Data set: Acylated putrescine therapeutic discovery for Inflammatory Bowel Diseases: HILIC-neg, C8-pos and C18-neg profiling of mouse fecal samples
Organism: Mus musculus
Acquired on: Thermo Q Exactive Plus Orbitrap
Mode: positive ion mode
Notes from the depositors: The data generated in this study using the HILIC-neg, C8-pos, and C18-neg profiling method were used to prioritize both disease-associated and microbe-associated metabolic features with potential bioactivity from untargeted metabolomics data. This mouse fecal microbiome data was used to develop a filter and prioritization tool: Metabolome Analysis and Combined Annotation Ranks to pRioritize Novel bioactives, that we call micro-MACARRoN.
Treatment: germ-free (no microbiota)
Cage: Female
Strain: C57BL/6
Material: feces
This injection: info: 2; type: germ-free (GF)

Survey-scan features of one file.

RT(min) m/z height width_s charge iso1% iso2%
5.82 537.731 2.9e5 2 - - -
5.82 983.757 2.8e5 1 - - -
5.82 731.540 2.5e5 1 - - -
5.82 612.447 1.3e6 4 - - -
5.82 765.603 1.3e6 2 1 49 14
5.82 679.519 1.1e6 2 1 35 -
5.82 508.348 6.2e5 3 - - -
5.82 596.746 6.0e5 4 - - -
5.82 747.505 4.0e5 2 1 58 -
5.82 642.604 3.5e5 2 - - -
5.82 227.183 3.3e5 6 - - -
5.82 552.406 3.3e5 4 - - -
5.82 779.620 2.7e5 2 - - -
5.82 453.369 2.5e5 5 - - -
5.82 764.605 2.3e5 2 - - -
5.82 775.566 3.0e5 2 - - -
5.83 258.207 5.7e5 33 - - -
5.83 547.062 5.0e5 2 - - -
5.83 399.270 3.8e5 2 - - -
5.83 450.288 3.8e5 3 - - -
5.83 567.083 2.9e5 5 - - -
5.83 768.052 2.5e5 2 - - -
5.83 597.080 6.6e5 4 3 54 -
5.83 562.072 4.7e5 2 - - -
5.83 469.348 3.1e5 3 - - -
5.83 755.656 3.1e5 2 - - -
5.83 753.552 2.3e5 2 - - -
5.84 386.316 2.3e5 2 - - -
5.84 444.272 6.9e5 2 - - -
5.84 511.256 4.4e5 2 - - -
5.84 432.406 3.6e5 2 - - -
5.84 591.403 3.0e5 3 - - -
5.85 468.346 1.2e6 3 - - -
5.85 1038.831 5.3e5 3 - - -
5.85 707.600 1.1e6 6 - - -
5.85 300.298 1.1e6 5 - - -
5.86 269.275 1.0e6 5 - - -
5.86 815.593 1.0e6 5 1 59 -
5.86 1037.828 6.2e5 4 - - -
5.86 771.580 6.1e5 5 - - -
5.86 768.578 1.1e6 5 - - -
5.87 803.582 6.5e5 2 - - -
5.87 350.306 7.5e5 4 - - -
5.88 818.567 1.1e6 3 - - -
5.88 763.566 6.1e5 6 - - -
5.88 668.619 5.6e5 4 - - -
5.88 708.602 9.2e5 4 - - -
5.89 706.602 6.5e5 3 - - -
5.90 725.610 6.5e5 5 - - -
5.90 392.365 6.3e5 4 - - -
5.90 399.328 5.4e5 6 - - -
5.90 591.087 4.8e5 2 - - -
5.90 369.429 3.0e5 3 - - -
5.90 782.667 5.8e5 3 - - -
5.90 765.573 5.3e5 2 - - -
5.90 767.549 4.9e5 6 - - -
5.91 576.412 3.7e5 3 - - -
5.91 811.576 3.6e5 2 - - -
5.91 385.311 1.2e6 9 - - -
5.91 741.516 8.4e5 5 1 60 -
5.91 616.114 4.1e5 4 - - -
5.92 368.425 8.2e5 5 - - -
5.92 789.562 5.4e5 3 - - -
5.92 532.387 5.3e5 3 3 106 -
5.92 601.439 3.9e5 5 - - -
5.92 642.603 3.0e5 3 - - -
5.92 758.659 2.6e5 3 - - -
5.92 457.284 1.2e6 9 - - -
5.92 425.305 4.9e5 4 - - -
5.92 745.536 4.4e5 2 2 72 -
5.92 626.096 2.6e5 3 - - -
5.93 784.666 9.6e5 6 - - -
5.93 314.277 5.2e5 7 - - -
5.93 768.051 3.9e5 3 - - -
5.93 450.288 3.6e5 4 - - -
5.93 381.330 3.3e5 4 - - -
5.93 377.267 2.9e5 3 - - -
5.93 415.358 1.1e6 7 - - -
5.93 755.656 5.3e5 2 - - -
5.93 518.046 4.5e5 3 - - -
5.93 466.275 4.0e5 3 - - -
5.93 630.454 3.0e5 3 - - -
5.93 386.315 2.9e5 1 - - -
5.93 503.036 2.3e5 3 3 119 -
5.94 665.500 5.5e5 6 2 76 -
5.94 448.344 2.3e5 2 - - -
5.94 764.606 3.4e5 3 - - -
5.95 765.603 1.2e6 5 1 44 16
5.95 508.347 8.9e5 4 1 30 -
5.95 513.303 5.7e5 3 - - -
5.95 579.243 4.6e5 4 - - -
5.95 525.272 4.4e5 5 - - -
5.95 406.297 3.6e5 3 - - -
5.95 551.734 2.7e5 2 - - -
5.95 807.594 2.3e5 2 - - -
5.95 601.104 5.2e5 5 - - -
5.95 357.301 3.6e5 4 - - -
5.95 408.297 2.5e5 4 - - -
5.95 849.115 2.4e5 2 - - -
5.95 585.744 2.4e5 3 - - -
5.95 517.273 2.3e5 3 - - -
5.95 511.256 8.2e5 6 - - -
5.96 285.298 9.5e5 36 - - -
5.96 407.294 1.0e6 5 - - -
5.96 594.413 4.5e5 3 1 46 -
5.96 430.370 3.4e5 5 - - -
5.96 601.773 2.4e5 5 - - -
5.97 723.523 3.1e5 4 2 76 -
5.97 711.575 7.2e5 7 1 47 -
5.97 586.430 4.7e5 4 1 26 -
5.97 421.309 4.0e5 5 - - -
5.97 572.088 3.9e5 5 3 72 -
5.97 870.625 2.6e5 2 - - -
5.97 557.412 2.4e5 5 - - -
5.98 616.762 2.5e5 4 - - -
5.99 557.078 3.0e5 6 - - -
5.99 848.613 2.4e5 6 1 52 -
5.99 586.763 3.7e5 6 - - -
6.00 595.384 1.0e6 6 - - -
6.00 616.093 3.8e5 5 3 98 -
6.00 571.753 3.0e5 6 1 28 -
6.00 664.586 2.6e5 6 - - -
6.00 630.768 2.4e5 7 1 47 -
6.01 625.112 2.7e5 5 3 104 -
6.01 826.599 2.4e5 7 - - -
6.02 407.314 3.5e5 4 - - -
6.02 625.780 2.2e5 5 - - -
6.04 771.575 1.3e6 4 1 48 13
6.04 449.338 1.0e6 4 1 28 -
6.04 610.771 3.8e5 7 3 59 -
6.04 631.103 2.5e5 6 - - -
6.04 803.544 2.7e5 3 1 67 -
6.05 279.159 7.6e5 5 1 19 -
6.05 626.464 7.0e5 5 1 39 -
6.05 429.241 6.4e5 4 1 32 -
6.05 626.349 3.5e5 4 1 43 -
6.05 610.436 3.4e5 6 - - -
6.06 581.085 4.6e5 8 3 105 -
6.06 595.760 4.0e5 8 3 102 -
6.07 425.305 3.9e5 5 1 32 -
6.07 645.778 2.3e5 6 - - -
6.07 566.409 4.9e5 7 3 89 -
6.07 367.369 4.8e5 4 1 23 -
6.07 664.479 2.5e5 6 3 110 -
6.08 551.734 4.6e5 7 3 75 -
6.08 319.300 2.7e5 5 1 35 -
6.08 552.403 1.1e6 5 1 32 -
6.08 649.803 3.1e5 6 - - -
6.08 566.350 2.5e5 17 - - -
6.08 797.073 2.4e5 7 - - -
6.09 537.059 3.5e5 7 - - -
6.09 615.422 2.5e5 6 - - -
6.10 650.139 3.0e5 6 - - -
6.11 408.309 8.4e5 33 - - -
6.11 427.358 3.5e5 4 1 28 -
6.11 522.383 2.8e5 6 3 85 -
6.11 796.571 2.5e5 7 1 54 -
6.11 695.023 4.2e5 9 1 20 -
6.12 486.431 4.2e5 5 1 36 -
6.12 512.287 2.4e5 4 - - -
6.12 570.401 3.3e5 3 - - -
6.12 537.394 3.1e5 7 - - -
6.12 579.271 2.2e5 4 1 27 -
6.13 694.522 5.3e5 10 1 39 -
6.13 511.284 7.9e5 5 - - -
6.13 578.442 3.0e5 5 1 35 -
6.13 774.558 2.4e5 7 1 49 -
6.14 402.358 5.5e5 5 1 26 -
6.14 620.452 3.7e5 7 - - -
6.14 635.128 3.5e5 7 3 114 -
6.15 388.342 6.3e5 4 1 22 -
6.15 605.778 3.4e5 7 - - -
6.16 620.787 4.0e5 7 - - -
6.16 429.373 5.7e5 5 1 24 -
6.16 583.397 4.6e5 9 - - -
6.16 351.287 2.7e5 5 - - -
6.17 659.134 2.3e5 4 3 86 -
6.17 606.112 3.2e5 7 3 66 -
6.19 644.459 2.5e5 7 1 33 -
6.19 324.327 4.1e5 4 1 29 -
6.19 591.101 3.1e5 5 3 105 -
6.19 395.314 1.2e6 4 1 23 -
6.20 576.426 2.8e5 8 3 89 -
6.20 644.793 2.8e5 6 3 60 -
6.21 423.326 1.2e6 4 1 32 -
6.21 373.332 3.8e5 4 1 27 -
6.21 441.337 3.4e5 4 1 39 -
6.21 472.379 2.6e5 4 1 36 -
6.21 630.452 2.4e5 7 - - -
6.21 415.358 1.1e6 5 1 29 -
6.21 437.340 6.5e5 5 1 33 -
6.22 615.442 3.7e5 9 - - -
6.22 252.046 2.4e5 17 - - -
6.23 629.783 3.3e5 6 3 107 -
6.23 288.922 2.5e5 20 - - -
6.23 698.501 2.4e5 6 1 29 -
6.24 449.154 5.8e5 27 - - -
6.24 615.108 4.3e5 8 1 28 -
6.24 601.101 2.7e5 8 - - -
6.24 615.776 2.5e5 6 - - -
